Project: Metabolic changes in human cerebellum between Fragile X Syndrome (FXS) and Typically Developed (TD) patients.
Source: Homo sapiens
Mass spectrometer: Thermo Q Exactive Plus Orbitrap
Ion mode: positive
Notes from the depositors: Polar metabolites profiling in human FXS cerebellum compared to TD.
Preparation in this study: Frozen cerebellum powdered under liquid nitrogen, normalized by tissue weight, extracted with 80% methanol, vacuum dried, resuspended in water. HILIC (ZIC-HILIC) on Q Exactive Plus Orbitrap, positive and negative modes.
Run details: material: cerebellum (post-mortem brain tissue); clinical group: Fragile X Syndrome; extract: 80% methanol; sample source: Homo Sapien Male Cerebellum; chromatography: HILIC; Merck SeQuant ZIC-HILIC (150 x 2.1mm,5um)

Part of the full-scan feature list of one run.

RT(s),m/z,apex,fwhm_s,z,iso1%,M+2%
5,128.144,1.3e5,19,-,-,-
9,112.112,1.3e5,38,-,-,-
9,130.154,3.3e4,13,-,-,-
9,255.111,2.6e4,18,-,-,-
9,184.133,1.7e4,12,-,-,-
11,280.096,2.1e4,12,-,-,-
11,181.060,1.9e4,10,-,-,-
12,99.092,8.2e4,63,-,-,-
12,293.222,2.0e4,15,-,-,-
13,610.576,2.3e4,9,-,-,-
13,159.169,2.3e4,40,-,-,-
13,216.123,2.1e4,15,-,-,-
13,155.047,2.1e4,7,-,-,-
15,145.986,5.1e4,10,-,-,-
15,272.138,2.1e4,67,-,-,-
15,610.183,2.0e4,26,-,-,-
15,753.517,1.9e4,15,-,-,-
15,107.061,1.8e4,32,-,-,-
16,139.087,2.2e4,34,-,-,-
16,684.202,1.9e4,9,-,-,-
19,124.087,6.1e4,56,-,-,-
19,158.094,2.3e4,18,-,-,-
19,600.468,2.3e4,12,-,-,-
19,388.211,2.1e4,15,-,-,-
19,107.049,1.9e4,10,-,-,-
21,212.087,5.9e4,34,-,-,-
21,256.263,2.3e4,10,-,-,-
21,881.834,2.1e4,28,-,-,-
21,202.144,1.8e4,19,-,-,-
22,88.079,3.7e4,9,-,-,-
22,150.007,2.3e4,42,-,-,-
22,422.384,1.8e4,18,-,-,-
24,163.123,2.2e4,23,-,-,-
24,437.345,2.1e4,10,-,-,-
24,401.247,1.9e4,9,-,-,-
24,162.076,1.6e4,10,-,-,-
24,129.066,1.6e4,22,-,-,-
25,151.087,2.3e4,15,-,-,-
25,152.071,2.2e4,48,-,-,-
25,134.081,2.0e4,16,-,-,-
25,105.074,1.9e4,22,-,-,-
25,180.138,1.7e4,10,-,-,-
27,430.282,2.6e4,7,-,-,-
27,156.102,2.3e4,21,-,-,-
27,138.066,2.2e4,63,-,-,-
27,144.102,2.2e4,26,-,-,-
27,173.165,2.1e4,38,-,-,-
27,220.170,2.0e4,13,-,-,-
28,382.041,7.0e4,13,-,-,-
28,206.025,5.1e4,10,-,-,-
28,200.165,2.7e4,79,-,-,-
28,388.254,2.0e4,41,-,-,-
28,184.170,2.0e4,34,-,-,-
28,522.597,1.9e4,13,-,-,-
28,384.039,1.9e4,13,-,-,-
28,138.091,1.7e4,38,-,-,-
28,394.189,1.6e4,9,-,-,-
28,87.094,1.5e4,13,-,-,-
30,130.154,5.1e4,23,-,-,-
30,164.107,2.0e4,12,-,-,-
30,118.069,2.0e4,16,-,-,-
31,113.103,3.4e4,22,-,-,-
31,256.175,2.9e4,95,-,-,-
31,669.621,2.2e4,22,-,-,-
31,302.196,2.0e4,12,-,-,-
31,147.065,1.8e4,25,-,-,-
33,74.095,4.3e4,21,-,-,-
33,174.112,2.0e4,13,-,-,-
33,466.410,1.5e4,19,-,-,-
34,229.170,4.5e4,26,-,-,-
34,389.177,3.1e4,13,-,-,-
34,171.110,2.6e4,13,-,-,-
34,166.123,2.1e4,35,-,-,-
34,112.089,1.6e4,13,-,-,-
34,195.113,1.6e4,9,-,-,-
35,152.107,2.2e4,26,-,-,-
35,141.102,2.0e4,13,-,-,-
35,167.107,1.9e4,9,-,-,-
35,183.169,1.7e4,18,-,-,-
37,219.174,2.6e4,9,-,-,-
37,193.122,1.9e4,15,-,-,-
37,240.142,1.9e4,22,-,-,-
37,84.045,1.6e4,13,-,-,-
38,796.738,2.7e4,25,-,-,-
38,121.040,2.4e4,35,-,-,-
38,154.123,1.8e4,10,-,-,-
38,107.050,1.5e4,15,-,-,-
40,153.102,2.6e4,7,-,-,-
40,155.047,2.1e4,9,-,-,-
40,174.149,2.0e4,23,-,-,-
41,234.185,2.9e4,69,-,-,-
41,171.142,2.7e4,57,-,-,-
41,444.332,2.5e4,44,-,-,-
41,300.195,2.1e4,12,-,-,-
41,134.118,2.1e4,23,-,-,-
41,155.107,1.7e4,12,-,-,-
41,164.067,1.6e4,12,-,-,-
41,222.149,1.4e4,13,-,-,-
43,130.155,7.0e4,23,-,-,-
43,160.984,2.2e4,9,-,-,-
43,216.123,1.9e4,13,-,-,-
43,401.247,1.8e4,9,-,-,-
43,256.263,1.7e4,26,-,-,-
44,113.111,3.6e4,15,-,-,-
44,129.066,2.2e4,7,-,-,-
44,242.284,2.1e4,28,-,-,-
44,120.089,2.0e4,19,-,-,-
44,188.107,1.9e4,32,-,-,-
44,437.345,1.8e4,10,-,-,-
44,127.073,1.6e4,10,-,-,-
46,130.164,5.8e4,37,-,-,-
46,130.163,4.1e4,28,-,-,-
46,223.119,2.4e4,13,-,-,-
46,87.056,2.3e4,47,-,-,-
46,227.175,2.2e4,10,-,-,-
46,81.070,2.1e4,19,-,-,-
46,372.347,1.4e4,9,-,-,-
47,172.112,3.2e4,100,-,-,-
47,489.359,2.4e4,50,-,-,-
47,124.076,2.4e4,48,-,-,-
47,350.326,2.3e4,21,-,-,-
47,150.091,2.2e4,12,-,-,-
47,219.186,2.2e4,9,-,-,-
47,112.018,1.9e4,7,-,-,-
47,163.123,1.9e4,18,-,-,-
47,565.566,1.8e4,16,-,-,-
47,300.216,1.6e4,12,-,-,-
47,183.102,1.5e4,10,-,-,-
49,544.457,2.4e4,25,-,-,-
49,532.409,2.3e4,35,-,-,-
49,180.159,2.1e4,28,-,-,-
49,103.087,2.1e4,23,-,-,-
49,156.102,1.9e4,13,-,-,-
49,154.098,1.9e4,9,-,-,-
49,100.051,1.7e4,16,-,-,-
50,131.156,3.3e4,40,-,-,-
50,241.180,2.8e4,89,-,-,-
50,133.064,2.4e4,12,-,-,-
50,610.576,2.3e4,20,-,-,-
50,162.907,2.2e4,67,-,-,-
50,448.363,2.0e4,15,-,-,-
50,166.086,2.0e4,59,-,-,-
50,209.154,1.8e4,9,-,-,-
50,296.045,1.7e4,23,-,-,-
52,134.081,2.1e4,10,-,-,-
52,198.124,2.0e4,7,-,-,-
52,408.368,2.0e4,15,-,-,-
52,107.061,2.0e4,18,-,-,-
52,225.123,1.6e4,26,-,-,-
53,235.913,4.7e4,12,-,-,-
53,233.915,4.2e4,12,-,-,-
53,143.082,2.6e4,79,-,-,-
53,370.233,2.4e4,42,-,-,-
53,168.123,2.2e4,25,-,-,-
53,176.093,1.9e4,18,-,-,-
53,168.102,1.9e4,34,-,-,-
53,210.028,1.5e4,10,-,-,-
54,165.102,2.3e4,40,-,-,-
54,209.069,2.3e4,45,-,-,-
54,328.296,2.2e4,37,-,-,-
54,147.065,2.2e4,23,-,-,-
54,167.107,2.1e4,10,-,-,-
54,82.066,2.0e4,9,-,-,-
54,164.107,2.0e4,9,-,-,-
54,122.086,1.7e4,13,-,-,-
56,258.170,2.2e4,32,-,-,-
56,300.195,1.5e4,10,-,-,-
57,150.027,3.4e4,57,-,-,-
57,600.467,2.1e4,31,-,-,-
57,87.045,1.9e4,20,-,-,-
59,181.060,2.1e4,25,-,-,-
59,822.753,2.1e4,28,-,-,-
59,353.120,1.7e4,19,-,-,-
59,181.122,1.7e4,12,-,-,-
60,113.112,3.6e4,23,-,-,-
60,126.103,3.3e4,88,-,-,-
60,140.107,2.8e4,82,-,-,-
60,225.135,2.5e4,26,-,-,-
60,372.256,2.4e4,12,-,-,-
60,242.284,2.1e4,13,-,-,-
60,250.927,1.9e4,20,-,-,-
60,388.211,1.8e4,47,-,-,-
60,278.211,1.7e4,12,-,-,-
62,243.186,3.2e4,67,-,-,-
62,242.175,2.3e4,29,-,-,-
62,157.984,2.1e4,79,-,-,-
62,392.287,2.1e4,12,-,-,-
62,134.080,2.0e4,35,-,-,-
62,878.814,1.9e4,35,-,-,-
62,154.123,1.9e4,18,-,-,-
62,115.114,1.8e4,10,-,-,-
62,160.984,1.7e4,7,-,-,-
62,96.083,1.6e4,12,-,-,-
63,212.105,4.1e4,22,-,-,-
63,300.202,2.6e4,40,-,-,-
63,240.142,2.6e4,67,-,-,-
63,577.468,2.6e4,31,-,-,-
63,290.269,2.5e4,37,-,-,-
63,201.160,2.3e4,42,-,-,-
63,223.119,2.2e4,13,-,-,-
